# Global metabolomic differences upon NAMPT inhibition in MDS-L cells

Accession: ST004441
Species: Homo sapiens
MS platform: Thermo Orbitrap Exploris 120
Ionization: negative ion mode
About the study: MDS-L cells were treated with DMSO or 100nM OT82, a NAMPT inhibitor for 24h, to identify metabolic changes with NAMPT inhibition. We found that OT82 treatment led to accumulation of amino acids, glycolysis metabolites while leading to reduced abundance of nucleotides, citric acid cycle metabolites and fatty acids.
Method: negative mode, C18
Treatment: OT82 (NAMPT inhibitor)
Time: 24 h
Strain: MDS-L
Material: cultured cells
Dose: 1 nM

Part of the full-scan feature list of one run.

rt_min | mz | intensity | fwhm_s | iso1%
1.29 | 113.024 | 7.3e4 | 29 | -
1.29 | 188.972 | 7.1e4 | 42 | -
1.29 | 369.925 | 2.7e4 | 28 | -
1.30 | 174.955 | 1.6e5 | 20 | -
1.30 | 92.025 | 5.1e4 | 49 | -
1.30 | 159.894 | 2.7e4 | 44 | -
1.30 | 85.004 | 9.1e4 | 45 | -
1.30 | 72.993 | 5.2e4 | 33 | -
1.33 | 118.016 | 2.8e4 | 6 | -
1.33 | 121.030 | 1.0e5 | 4 | -
1.33 | 97.041 | 1.1e5 | 4 | -
1.35 | 121.030 | 1.0e5 | 3 | -
1.36 | 124.040 | 7.9e4 | 5 | -
1.36 | 94.030 | 3.5e4 | 8 | -
1.36 | 96.960 | 1.2e5 | 11 | -
1.36 | 132.924 | 4.2e4 | 43 | -
1.38 | 87.009 | 7.8e4 | 10 | -
1.38 | 99.020 | 7.3e4 | 35 | -
1.38 | 312.823 | 1.4e5 | 57 | -
1.39 | 68.014 | 1.7e5 | 9 | -
1.41 | 118.016 | 3.4e4 | 5 | -
1.42 | 115.040 | 8.7e4 | 45 | -
1.42 | 126.905 | 8.3e4 | 55 | -
1.44 | 155.002 | 1.2e5 | 41 | -
1.44 | 94.981 | 9.8e4 | 7 | -
1.45 | 129.019 | 2.9e4 | 16 | -
1.46 | 109.041 | 6.9e4 | 2 | -
1.47 | 94.030 | 2.9e4 | 4 | -
1.48 | 88.004 | 2.9e4 | 32 | -
1.49 | 121.030 | 1.0e5 | 8 | -
1.49 | 118.016 | 3.3e4 | 8 | -
1.51 | 124.040 | 6.7e4 | 3 | -
1.51 | 103.004 | 5.0e4 | 33 | -
1.52 | 124.040 | 9.1e4 | 3 | -
1.52 | 204.971 | 3.0e4 | 9 | -
1.52 | 94.030 | 2.8e4 | 3 | -
1.53 | 94.981 | 1.0e5 | 4 | -
1.53 | 109.041 | 6.4e4 | 6 | -
1.55 | 87.009 | 7.4e4 | 4 | -
1.58 | 87.009 | 8.1e4 | 2 | -
1.58 | 114.020 | 5.0e4 | 45 | -
1.58 | 75.009 | 2.3e5 | 48 | -
1.58 | 68.014 | 1.5e5 | 8 | -
1.58 | 92.928 | 1.1e5 | 10 | -
1.58 | 116.035 | 7.5e4 | 38 | -
1.58 | 109.041 | 7.1e4 | 4 | -
1.58 | 176.950 | 6.6e4 | 8 | -
1.58 | 271.940 | 6.4e4 | 47 | -
1.58 | 102.020 | 4.5e4 | 47 | -
1.59 | 155.002 | 1.2e5 | 5 | -
1.59 | 124.040 | 7.9e4 | 3 | -
1.59 | 94.030 | 3.5e4 | 2 | -
1.60 | 121.030 | 1.0e5 | 7 | -
1.61 | 113.036 | 8.8e4 | 58 | -
1.62 | 162.056 | 3.6e4 | 45 | -
1.62 | 72.009 | 8.7e4 | 18 | -
1.62 | 94.030 | 3.0e4 | 2 | -
1.64 | 92.928 | 9.7e4 | 7 | -
1.64 | 96.020 | 3.1e4 | 53 | -
1.64 | 117.019 | 8.9e4 | 41 | -
1.64 | 116.035 | 7.0e4 | 7 | -
1.65 | 257.925 | 3.0e4 | 40 | -
1.65 | 124.040 | 8.6e4 | 3 | -
1.65 | 94.030 | 3.0e4 | 1 | -
1.66 | 134.895 | 2.4e5 | 2 | -
1.67 | 74.025 | 2.5e5 | 74 | -
1.67 | 116.973 | 1.7e5 | 11 | -
1.67 | 68.014 | 1.6e5 | 7 | -
1.67 | 86.025 | 1.4e5 | 56 | -
1.67 | 115.040 | 9.8e4 | 5 | -
1.67 | 109.041 | 6.9e4 | 4 | -
1.67 | 218.958 | 4.0e4 | 38 | -
1.67 | 94.030 | 3.1e4 | 2 | -
1.68 | 115.051 | 1.6e5 | 60 | -
1.69 | 143.991 | 3.3e4 | 9 | -
1.70 | 124.040 | 8.8e4 | 14 | -
1.70 | 87.009 | 8.8e4 | 8 | -
1.70 | 114.020 | 6.1e4 | 19 | -
1.70 | 111.020 | 4.5e4 | 56 | -
1.71 | 282.084 | 5.3e4 | 1 | -
1.72 | 266.090 | 2.6e5 | 1 | -
1.72 | 245.103 | 9.1e4 | 1 | -
1.72 | 199.007 | 7.0e4 | 1 | -
1.72 | 101.036 | 3.1e4 | 22 | -
1.72 | 73.041 | 3.0e4 | 47 | -
1.72 | 259.082 | 2.7e4 | 4 | -
1.72 | 174.955 | 1.7e5 | 27 | -
1.72 | 99.020 | 7.5e4 | 18 | -
1.72 | 95.025 | 7.0e4 | 56 | -
1.72 | 182.046 | 4.0e4 | 1 | -
1.73 | 303.961 | 9.1e4 | 10 | -
1.73 | 291.007 | 3.8e4 | 5 | -
1.73 | 385.964 | 2.9e4 | 5 | -
1.73 | 134.047 | 1.9e5 | 2 | -
1.73 | 186.114 | 4.4e4 | 1 | -
1.73 | 384.966 | 3.4e4 | 5 | -
1.73 | 288.948 | 3.4e4 | 8 | -
1.74 | 247.119 | 1.4e5 | 1 | -
1.74 | 229.108 | 9.8e4 | 2 | -
1.74 | 326.111 | 9.4e4 | 1 | -
1.74 | 312.095 | 8.4e4 | 1 | -
1.74 | 302.066 | 8.0e4 | 1 | -
1.74 | 318.974 | 4.7e4 | 10 | -
1.74 | 125.036 | 3.8e4 | 5 | -
1.74 | 305.023 | 3.4e4 | 5 | -
1.74 | 277.060 | 3.2e5 | 1 | -
1.74 | 287.089 | 1.4e5 | 1 | -
1.74 | 301.104 | 1.2e5 | 1 | -
1.74 | 201.113 | 1.1e5 | 2 | 13
1.74 | 106.041 | 1.0e5 | 6 | -
1.74 | 279.057 | 9.7e4 | 1 | -
1.74 | 109.041 | 8.9e4 | 5 | -
1.74 | 82.030 | 4.3e4 | 52 | -
1.74 | 137.024 | 3.3e4 | 1 | -
1.74 | 163.025 | 3.3e4 | 1 | -
1.74 | 132.960 | 2.8e4 | 8 | -
1.74 | 145.087 | 2.8e4 | 3 | -
1.74 | 177.968 | 3.2e5 | 46 | -
1.74 | 221.958 | 2.9e5 | 48 | -
1.74 | 310.116 | 2.2e5 | 1 | -
1.74 | 273.098 | 1.4e5 | 2 | -
1.74 | 296.100 | 1.2e5 | 1 | -
1.74 | 375.166 | 1.0e5 | 1 | -
1.74 | 286.071 | 8.2e4 | 1 | -
1.74 | 302.963 | 7.8e4 | 10 | -
1.74 | 207.942 | 4.7e4 | 14 | -
1.74 | 163.040 | 4.0e4 | 2 | -
1.74 | 162.056 | 3.3e4 | 7 | -
1.74 | 315.109 | 2.7e4 | 4 | -
1.75 | 179.035 | 5.2e4 | 1 | -
1.75 | 163.953 | 3.8e4 | 35 | -
1.75 | 289.945 | 3.6e4 | 9 | -
1.75 | 220.960 | 2.3e5 | 45 | 8
1.75 | 85.030 | 2.1e5 | 1 | -
1.75 | 187.010 | 1.8e5 | 3 | -
1.75 | 271.070 | 7.4e4 | 1 | -
1.75 | 151.043 | 6.2e4 | 4 | -
1.75 | 130.965 | 5.3e4 | 45 | -
1.75 | 143.021 | 3.4e4 | 6 | -
1.75 | 124.052 | 3.4e4 | 18 | -
1.75 | 304.959 | 2.8e4 | 9 | -
1.76 | 176.970 | 8.2e4 | 32 | -
1.76 | 513.155 | 3.0e4 | 1 | -
1.76 | 261.134 | 3.7e5 | 1 | -
1.76 | 238.969 | 9.6e4 | 50 | -
1.76 | 172.994 | 4.2e4 | 5 | -
1.76 | 283.029 | 3.8e4 | 4 | -
1.76 | 129.976 | 3.8e4 | 4 | -
1.76 | 206.944 | 3.4e4 | 13 | -
1.77 | 316.979 | 9.7e4 | 11 | -
1.77 | 176.950 | 7.4e4 | 16 | -
1.77 | 151.076 | 4.1e4 | 1 | -
1.77 | 360.239 | 9.6e4 | 1 | -
1.77 | 207.012 | 9.2e4 | 1 | -
1.77 | 222.956 | 9.1e4 | 46 | -
1.77 | 182.010 | 5.3e4 | 1 | -
1.77 | 160.939 | 3.8e4 | 18 | -
1.77 | 238.913 | 2.7e4 | 10 | -
1.78 | 287.150 | 2.1e5 | 2 | -
1.78 | 255.124 | 9.4e4 | 12 | -
1.78 | 231.124 | 6.9e4 | 2 | -
1.78 | 202.026 | 6.0e4 | 6 | -
1.78 | 171.048 | 5.9e4 | 4 | -
1.78 | 178.966 | 3.5e4 | 14 | -
1.78 | 159.103 | 2.9e5 | 1 | -
1.78 | 403.197 | 2.8e5 | 1 | -
1.78 | 183.103 | 1.5e5 | 3 | -
1.78 | 391.050 | 7.8e4 | 1 | -
1.78 | 429.177 | 5.2e4 | 2 | -
1.78 | 369.155 | 5.2e4 | 3 | -
1.78 | 431.068 | 5.1e4 | 1 | -
1.78 | 517.229 | 4.6e4 | 1 | -
1.78 | 399.166 | 4.5e4 | 2 | -
1.78 | 100.934 | 4.5e4 | 6 | -
1.78 | 443.192 | 4.3e4 | 4 | -
1.78 | 134.895 | 4.0e4 | 4 | -
1.78 | 339.145 | 4.0e4 | 3 | -
1.78 | 140.035 | 3.1e4 | 17 | -
1.78 | 401.079 | 3.7e5 | 1 | -
1.78 | 433.017 | 1.8e5 | 1 | -
1.78 | 187.010 | 1.8e5 | 3 | -
1.78 | 165.056 | 1.8e5 | 2 | -
1.78 | 213.113 | 1.4e5 | 2 | -
1.78 | 157.087 | 1.3e5 | 6 | -
1.78 | 365.118 | 9.8e4 | 1 | -
1.78 | 418.069 | 7.8e4 | 1 | -
1.78 | 249.032 | 6.3e4 | 1 | -
1.78 | 413.182 | 5.5e4 | 2 | -
1.78 | 355.073 | 5.5e4 | 1 | -
1.78 | 383.171 | 5.3e4 | 3 | -
1.78 | 471.224 | 4.2e4 | 3 | -
1.78 | 325.129 | 4.1e4 | 4 | -
1.78 | 411.166 | 4.1e4 | 1 | -
1.78 | 395.171 | 3.7e4 | 1 | -
1.78 | 441.177 | 3.6e4 | 2 | -
1.78 | 485.203 | 3.3e4 | 2 | -
1.78 | 309.134 | 3.3e4 | 2 | -
1.78 | 385.151 | 3.1e4 | 4 | -
1.78 | 341.124 | 2.8e4 | 3 | -
1.79 | 227.129 | 2.1e5 | 5 | -
1.79 | 261.138 | 1.9e5 | 2 | -
1.79 | 275.150 | 1.8e5 | 2 | -
1.79 | 573.177 | 1.7e5 | 2 | 34
1.79 | 285.171 | 9.9e4 | 3 | -
1.79 | 356.103 | 9.9e4 | 1 | -
1.79 | 122.025 | 9.1e4 | 56 | -
1.79 | 231.160 | 6.2e4 | 3 | -
1.79 | 342.088 | 5.9e4 | 1 | -
1.79 | 251.969 | 5.8e4 | 1 | -
1.79 | 355.140 | 4.5e4 | 4 | -
1.79 | 443.229 | 4.5e4 | 2 | -
1.79 | 531.245 | 4.0e4 | 2 | -
1.79 | 457.208 | 3.6e4 | 3 | -
1.79 | 367.176 | 3.5e4 | 2 | -
1.79 | 137.036 | 3.1e4 | 13 | -
1.79 | 427.161 | 2.8e4 | 2 | -
1.79 | 271.166 | 3.6e5 | 2 | 14
1.79 | 225.161 | 1.3e5 | 2 | -
1.79 | 283.155 | 1.1e5 | 6 | -
1.79 | 101.061 | 9.2e4 | 32 | -
1.79 | 301.072 | 7.6e4 | 1 | -
1.79 | 281.139 | 4.9e4 | 2 | -
1.79 | 244.985 | 4.8e4 | 1 | -
1.79 | 441.213 | 4.6e4 | 3 | -
1.79 | 397.187 | 4.5e4 | 4 | -
1.79 | 439.197 | 3.7e4 | 2 | -
1.79 | 469.208 | 3.4e4 | 1 | -
1.80 | 236.096 | 3.0e5 | 1 | -
1.80 | 257.139 | 2.8e5 | 2 | 16
1.80 | 269.140 | 1.5e5 | 4 | -
1.80 | 234.064 | 1.2e5 | 2 | -
1.80 | 327.181 | 7.1e4 | 5 | -
1.80 | 357.107 | 6.0e4 | 2 | -
1.80 | 413.218 | 5.8e4 | 5 | -
1.80 | 339.181 | 5.6e4 | 5 | -
1.80 | 369.192 | 5.5e4 | 4 | -
1.80 | 411.202 | 4.8e4 | 3 | -
1.80 | 345.192 | 4.2e4 | 3 | -
1.80 | 117.056 | 4.2e4 | 5 | -
1.80 | 209.155 | 3.4e4 | 1 | -
1.80 | 374.222 | 3.1e5 | 1 | -
1.80 | 301.166 | 2.9e5 | 2 | -
1.80 | 401.241 | 1.4e5 | 1 | -
1.80 | 398.266 | 1.3e5 | 1 | -
1.80 | 355.110 | 1.3e5 | 2 | -
1.80 | 376.219 | 1.1e5 | 1 | -
1.80 | 319.133 | 1.1e5 | 2 | -
1.80 | 247.072 | 1.0e5 | 2 | -
1.80 | 384.250 | 1.0e5 | 1 | -
1.80 | 347.135 | 8.1e4 | 3 | -
1.80 | 242.070 | 7.8e4 | 1 | -
1.80 | 193.087 | 6.4e4 | 8 | -
1.80 | 483.151 | 6.4e4 | 1 | -
1.80 | 262.976 | 5.0e4 | 2 | -
1.80 | 337.106 | 4.5e4 | 3 | -
1.80 | 193.090 | 4.2e4 | 1 | -
1.80 | 94.030 | 4.1e4 | 8 | -
1.80 | 385.223 | 3.9e4 | 4 | -
1.81 | 497.167 | 3.6e5 | 2 | -
1.81 | 101.024 | 3.0e5 | 38 | -
1.81 | 173.118 | 2.9e5 | 3 | -
1.81 | 245.139 | 2.0e5 | 2 | -
1.81 | 217.108 | 9.5e4 | 4 | -
1.81 | 519.149 | 9.0e4 | 2 | -
1.81 | 359.208 | 6.4e4 | 3 | -
1.81 | 301.202 | 5.9e4 | 2 | -
1.81 | 427.197 | 5.6e4 | 3 | -
1.81 | 99.009 | 5.2e4 | 48 | -
1.81 | 373.223 | 5.0e4 | 2 | -
1.81 | 207.103 | 4.8e4 | 4 | -
1.81 | 273.134 | 1.9e5 | 5 | -
1.81 | 600.390 | 1.5e5 | 2 | -
1.81 | 289.166 | 1.1e5 | 2 | -
1.81 | 312.973 | 1.0e5 | 1 | -
1.81 | 451.329 | 9.9e4 | 1 | -
1.81 | 297.171 | 8.4e4 | 5 | -
1.81 | 381.132 | 7.1e4 | 3 | -
1.81 | 281.143 | 6.4e4 | 3 | -
1.81 | 295.155 | 5.7e4 | 2 | -
1.81 | 559.276 | 4.6e4 | 1 | -
1.81 | 355.213 | 4.5e4 | 5 | -
1.81 | 143.035 | 4.1e4 | 6 | -
1.81 | 183.066 | 4.1e4 | 3 | -
1.81 | 227.041 | 3.0e4 | 2 | -
1.82 | 511.350 | 3.3e5 | 2 | 28
1.82 | 345.155 | 3.1e5 | 5 | 18
1.82 | 569.265 | 2.7e5 | 2 | 26
1.82 | 287.114 | 2.4e5 | 4 | 19
1.82 | 497.335 | 2.3e5 | 2 | 24
1.82 | 303.145 | 1.8e5 | 4 | -
1.82 | 289.129 | 1.3e5 | 5 | -
1.82 | 323.090 | 9.5e4 | 3 | -
1.82 | 180.056 | 8.9e4 | 2 | -
1.82 | 261.134 | 7.5e4 | 5 | -
1.82 | 256.086 | 6.1e4 | 1 | -
1.82 | 243.087 | 6.0e4 | 10 | -
1.82 | 259.191 | 5.7e4 | 5 | -
1.82 | 453.212 | 5.5e4 | 1 | -
1.82 | 713.474 | 5.5e4 | 1 | -
1.82 | 219.088 | 5.3e4 | 3 | -
1.82 | 207.051 | 5.3e4 | 6 | -
1.82 | 225.062 | 4.8e4 | 2 | -
1.82 | 245.176 | 4.5e4 | 3 | -
1.82 | 217.072 | 4.2e4 | 2 | -
1.82 | 237.113 | 4.1e4 | 1 | -
1.82 | 376.169 | 3.8e4 | 2 | -
1.82 | 168.067 | 3.7e4 | 1 | -
1.82 | 298.943 | 3.8e5 | 1 | -
1.82 | 498.290 | 1.6e5 | 1 | -
1.82 | 448.307 | 1.3e5 | 1 | -
1.82 | 157.069 | 1.2e5 | 3 | -
1.82 | 262.096 | 1.1e5 | 2 | -
1.82 | 332.143 | 1.0e5 | 3 | -
1.82 | 195.066 | 8.5e4 | 3 | -
1.82 | 162.046 | 7.8e4 | 2 | -
1.82 | 163.025 | 5.8e4 | 2 | -
1.82 | 140.035 | 3.7e4 | 2 | -
1.83 | 271.119 | 3.8e5 | 5 | -
1.83 | 115.076 | 3.0e5 | 3 | -
1.83 | 365.137 | 1.8e5 | 3 | -
1.83 | 175.080 | 1.8e5 | 4 | -
1.83 | 279.127 | 1.5e5 | 2 | -
1.83 | 343.176 | 1.4e5 | 6 | -
1.83 | 333.156 | 1.3e5 | 7 | -
1.83 | 113.024 | 1.1e5 | 21 | -
1.83 | 389.218 | 9.4e4 | 4 | -
1.83 | 293.080 | 6.9e4 | 4 | -
1.83 | 380.051 | 6.6e4 | 4 | -
1.83 | 573.292 | 6.6e4 | 2 | -
1.83 | 134.035 | 6.4e4 | 28 | -
1.83 | 235.101 | 5.7e4 | 3 | -
1.83 | 367.134 | 5.1e4 | 2 | -
1.83 | 194.989 | 4.5e4 | 2 | -
1.83 | 349.106 | 4.4e4 | 1 | -
1.83 | 289.093 | 3.9e4 | 3 | -
1.83 | 369.132 | 3.9e4 | 2 | -
1.83 | 87.009 | 2.2e5 | 9 | -
1.83 | 389.182 | 1.8e5 | 7 | 31
1.83 | 241.108 | 1.7e5 | 6 | -
1.83 | 375.166 | 1.6e5 | 4 | -
1.83 | 249.153 | 1.4e5 | 2 | -
1.83 | 259.119 | 1.1e5 | 6 | -
1.83 | 122.025 | 9.6e4 | 2 | -
1.83 | 321.111 | 9.0e4 | 3 | -
1.83 | 351.122 | 5.4e4 | 5 | -
1.83 | 237.150 | 4.5e4 | 1 | -
1.83 | 344.979 | 4.4e4 | 2 | -
1.83 | 405.177 | 4.1e4 | 8 | -
1.83 | 304.148 | 3.6e4 | 2 | -
1.83 | 142.051 | 3.4e4 | 2 | -
1.83 | 185.082 | 2.7e5 | 4 | -
1.83 | 269.103 | 1.2e5 | 5 | -
1.83 | 303.109 | 8.7e4 | 5 | -
1.83 | 361.150 | 8.7e4 | 11 | -
1.83 | 197.118 | 8.4e4 | 6 | -
1.83 | 93.001 | 8.3e4 | 5 | -
1.83 | 211.061 | 8.1e4 | 3 | -
1.83 | 209.082 | 7.3e4 | 8 | -
1.83 | 325.148 | 7.2e4 | 1 | -
1.83 | 403.161 | 6.5e4 | 8 | -
1.83 | 118.016 | 5.8e4 | 7 | -
1.83 | 129.976 | 5.0e4 | 3 | -
1.83 | 449.150 | 4.8e4 | 2 | -
1.83 | 313.148 | 4.8e4 | 2 | -
1.83 | 159.030 | 4.1e4 | 9 | -
1.84 | 300.043 | 2.8e5 | 4 | 15
1.84 | 329.124 | 1.3e5 | 7 | -
1.84 | 363.166 | 1.3e5 | 2 | -
1.84 | 377.182 | 1.2e5 | 3 | -
1.84 | 359.135 | 1.1e5 | 3 | -
1.84 | 267.160 | 1.0e5 | 2 | -
1.84 | 303.181 | 7.9e4 | 12 | -
1.84 | 377.076 | 7.7e4 | 4 | -
1.84 | 199.098 | 7.6e4 | 12 | -
1.84 | 379.153 | 6.8e4 | 3 | -
1.84 | 263.060 | 6.2e4 | 4 | -
1.84 | 222.070 | 6.2e4 | 6 | -
1.84 | 118.970 | 5.5e4 | 5 | -
1.84 | 309.093 | 5.1e4 | 3 | -
1.84 | 427.219 | 5.1e4 | 2 | -
1.84 | 259.082 | 4.8e4 | 6 | -
1.84 | 251.129 | 4.8e4 | 6 | -
1.84 | 345.119 | 4.7e4 | 3 | -
1.84 | 311.186 | 4.6e4 | 5 | -
1.84 | 461.239 | 4.4e4 | 3 | -
1.84 | 169.051 | 4.3e4 | 2 | -
1.84 | 111.009 | 4.0e4 | 29 | -
1.84 | 437.195 | 4.0e4 | 1 | -
1.84 | 387.202 | 2.8e5 | 4 | 24
1.84 | 353.032 | 2.2e5 | 4 | -
1.84 | 156.991 | 1.7e5 | 30 | -
1.84 | 423.179 | 1.5e5 | 2 | -
1.84 | 307.095 | 1.4e5 | 3 | -
1.84 | 271.155 | 1.4e5 | 7 | -
1.84 | 319.140 | 1.4e5 | 5 | -
1.84 | 146.025 | 1.3e5 | 5 | -
1.84 | 587.307 | 1.1e5 | 2 | -
1.84 | 355.029 | 1.1e5 | 4 | -
1.84 | 353.137 | 1.0e5 | 2 | -
1.84 | 315.109 | 8.2e4 | 7 | -
